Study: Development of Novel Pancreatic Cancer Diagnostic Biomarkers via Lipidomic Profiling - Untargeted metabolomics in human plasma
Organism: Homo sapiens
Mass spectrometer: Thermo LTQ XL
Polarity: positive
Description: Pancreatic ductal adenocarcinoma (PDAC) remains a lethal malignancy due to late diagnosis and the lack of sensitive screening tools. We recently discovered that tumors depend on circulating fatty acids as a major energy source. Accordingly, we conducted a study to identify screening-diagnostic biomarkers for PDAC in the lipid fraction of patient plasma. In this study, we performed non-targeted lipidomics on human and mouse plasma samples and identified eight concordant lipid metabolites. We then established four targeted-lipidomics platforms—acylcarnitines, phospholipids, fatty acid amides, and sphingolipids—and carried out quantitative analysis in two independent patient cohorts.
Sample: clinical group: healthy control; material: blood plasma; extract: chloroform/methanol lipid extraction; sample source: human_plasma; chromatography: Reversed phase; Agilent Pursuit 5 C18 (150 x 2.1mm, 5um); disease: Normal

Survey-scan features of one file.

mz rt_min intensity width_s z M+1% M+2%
281.171 6.88 3.4e5 7 - - -
205.085 6.88 3.1e5 10 - - -
301.140 6.89 1.6e6 9 1 16 -
784.582 6.89 1.0e6 6 1 47 -
792.587 6.89 2.9e5 2 - - -
810.598 6.90 2.9e5 4 - - -
742.572 6.91 1.0e6 5 1 49 -
369.350 6.94 5.6e5 5 - - -
768.587 6.96 1.5e6 5 1 45 -
772.581 6.96 6.8e5 5 1 43 -
794.603 6.99 6.9e5 3 1 51 -
61.064 7.00 2.4e6 12 - - -
731.603 7.00 5.4e5 5 1 43 -
834.599 7.01 3.5e5 3 - - -
121.085 7.01 3.1e5 17 - - -
734.567 7.01 2.8e5 3 - - -
760.583 7.13 9.1e5 9 1 46 11
810.598 7.22 5.1e5 6 1 49 -
259.281 7.25 2.3e5 24 - - -
157.061 7.25 1.7e5 3 - - -
185.092 7.26 6.3e5 5 - - -
143.045 7.26 3.8e5 5 - - -
121.090 7.27 2.6e5 9 - - -
115.014 7.27 1.7e5 4 - - -
301.140 7.28 4.2e5 5 - - -
259.203 7.28 2.8e5 11 - - -
83.046 7.29 5.8e5 11 - - -
787.601 7.40 3.7e5 14 - - -
786.598 7.43 8.3e5 15 - - -
272.294 7.52 5.8e5 31 - - -
259.262 7.52 3.4e5 6 - - -
121.085 7.53 6.4e5 9 - - -
185.092 7.58 5.0e5 9 - - -
259.281 7.58 3.2e5 7 - - -
812.613 7.64 4.0e5 12 - - -
480.512 7.75 1.4e6 7 1 31 -
143.067 7.75 5.2e5 25 - - -
122.125 7.75 5.0e5 42 - - -
301.140 7.76 1.4e6 22 - - -
195.035 7.76 3.9e5 34 - - -
746.604 7.76 3.9e5 5 - - -
281.171 7.76 3.2e5 20 - - -
391.283 7.77 3.0e5 6 - - -
279.158 7.78 3.9e6 12 1 17 -
259.189 7.78 1.2e6 16 - - -
205.085 7.78 7.5e5 13 - - -
149.023 7.79 4.4e5 14 - - -
259.281 7.80 3.5e5 8 - - -
135.101 7.83 2.7e5 8 - - -
121.085 7.84 8.2e5 23 - - -
796.619 7.84 3.9e5 5 - - -
759.634 7.92 7.8e5 7 1 46 -
785.650 7.94 3.2e5 7 - - -
788.614 8.03 4.4e5 9 - - -
115.014 8.04 2.4e5 4 - - -
100.998 8.04 2.0e5 3 - - -
185.092 8.05 8.3e5 18 - - -
143.045 8.05 5.3e5 17 - - -
157.067 8.05 2.2e5 2 - - -
83.046 8.08 9.3e5 21 - - -
785.651 8.13 2.6e5 6 - - -
811.667 8.19 5.7e5 10 - - -
157.083 8.23 3.2e5 17 - - -
270.315 8.30 4.9e6 12 1 20 -
279.158 8.36 4.3e6 43 1 16 -
259.189 8.36 1.2e6 23 - - -
205.085 8.37 8.1e5 43 - - -
209.051 8.37 6.2e5 548 - - -
286.309 8.39 1.8e7 40 1 20 -
149.023 8.39 4.6e5 8 - - -
773.651 8.49 4.5e5 6 - - -
122.125 8.57 4.1e5 6 - - -
259.201 8.62 8.6e5 7 - - -
799.667 8.66 5.3e5 7 - - -
508.543 8.75 1.5e6 10 - - -
258.278 8.78 2.4e6 52 - - -
301.140 8.90 6.3e6 30 - - -
143.067 8.92 1.9e6 34 - - -
281.171 8.92 1.3e6 31 - - -
302.143 8.92 1.0e6 28 - - -
185.092 8.92 9.8e5 36 - - -
157.083 8.92 7.0e5 33 - - -
143.045 8.93 6.7e5 33 - - -
309.202 8.93 6.0e5 14 - - -
83.046 8.94 1.4e6 34 - - -
463.446 9.03 5.4e6 9 1 26 -
787.666 9.10 5.7e5 12 - - -
788.669 9.14 2.7e5 7 - - -
813.682 9.15 7.4e5 24 1 49 -
149.023 9.58 4.3e5 4 - - -
801.683 9.74 6.0e5 8 - - -
149.023 9.95 3.9e5 6 - - -
149.023 10.10 4.0e5 4 - - -
149.023 10.25 4.4e5 3 - - -
815.698 10.53 5.5e5 8 - - -
280.161 10.90 7.1e5 404 - - -
279.158 11.03 4.6e6 485 - - -
413.265 11.20 4.3e5 16 - - -
149.023 11.24 5.0e5 89 - - -
413.265 11.59 4.6e5 14 - - -
413.265 11.81 4.1e5 11 - - -
121.085 11.82 5.1e5 4 - - -
121.085 12.01 5.7e5 14 - - -
413.265 12.11 4.1e5 14 - - -
122.125 12.55 3.7e5 3 - - -
115.014 12.76 3.4e5 9 - - -
367.335 12.78 7.1e5 15 - - -
115.014 12.97 3.3e5 10 - - -
122.125 12.98 4.7e5 8 - - -
115.014 13.25 3.4e5 10 - - -
533.525 13.49 9.2e5 15 - - -
115.014 13.71 3.5e5 12 - - -
122.125 13.80 3.9e5 5 - - -
115.014 14.01 3.6e5 6 - - -
122.125 14.22 3.8e5 3 - - -
157.083 14.31 8.5e5 401 - - -
115.014 14.40 3.5e5 7 - - -
90.976 14.53 4.0e5 37 - - -
302.143 14.62 1.8e6 310 - - -
309.203 14.62 8.5e5 314 - - -
413.265 14.92 5.3e5 199 - - -
90.976 14.92 4.4e5 47 - - -
143.067 14.98 2.2e6 508 - - -
149.023 14.98 4.7e5 294 - - -
205.085 15.43 8.6e5 486 - - -
369.350 16.04 3.3e5 15 - - -
122.125 16.33 3.6e5 40 - - -
122.125 16.38 3.4e5 4 - - -
157.083 16.46 7.1e5 9 - - -
157.082 16.78 7.9e5 34 - - -
122.125 16.89 3.4e5 10 - - -
301.140 17.10 9.9e6 71 - - -
413.265 17.10 5.0e5 48 - - -
281.171 17.10 2.0e6 421 - - -
157.079 17.24 8.6e5 12 - - -
185.092 17.26 1.5e6 460 - - -
143.045 17.27 9.7e5 443 - - -
195.035 17.31 6.4e5 14 - - -
115.014 17.31 4.9e5 106 - - -
466.533 17.32 1.3e6 13 1 35 -
205.085 17.40 4.3e5 5 - - -
104.114 17.51 7.7e5 16 - - -
121.085 17.52 1.2e6 16 - - -
259.189 17.52 1.1e6 512 - - -
157.083 17.52 9.5e5 18 - - -
226.951 17.54 2.6e6 9 - - -
90.976 17.56 2.4e6 9 - - -
158.963 17.56 2.3e6 10 - - -
83.046 17.58 4.4e6 13 - - -
189.096 17.71 3.1e7 9 1 10 15
205.074 17.71 2.6e7 10 1 8 -
129.039 17.71 6.8e6 9 - - -
161.065 17.71 5.9e6 8 - - -
191.022 17.71 4.4e6 7 - - -
258.997 17.71 2.4e6 5 - - -
177.043 17.71 2.3e6 10 - - -
274.974 17.71 1.6e6 9 - - -
147.050 17.71 1.4e6 4 - - -
145.017 17.71 2.0e7 11 - - -
303.076 17.71 1.2e6 3 - - -
62.068 18.05 5.4e5 3 - - -
62.068 18.48 5.7e5 8 - - -
62.068 18.61 5.5e5 4 - - -
62.068 18.86 6.2e5 7 - - -
62.068 18.98 5.7e5 3 - - -
62.068 19.39 5.5e5 4 - - -
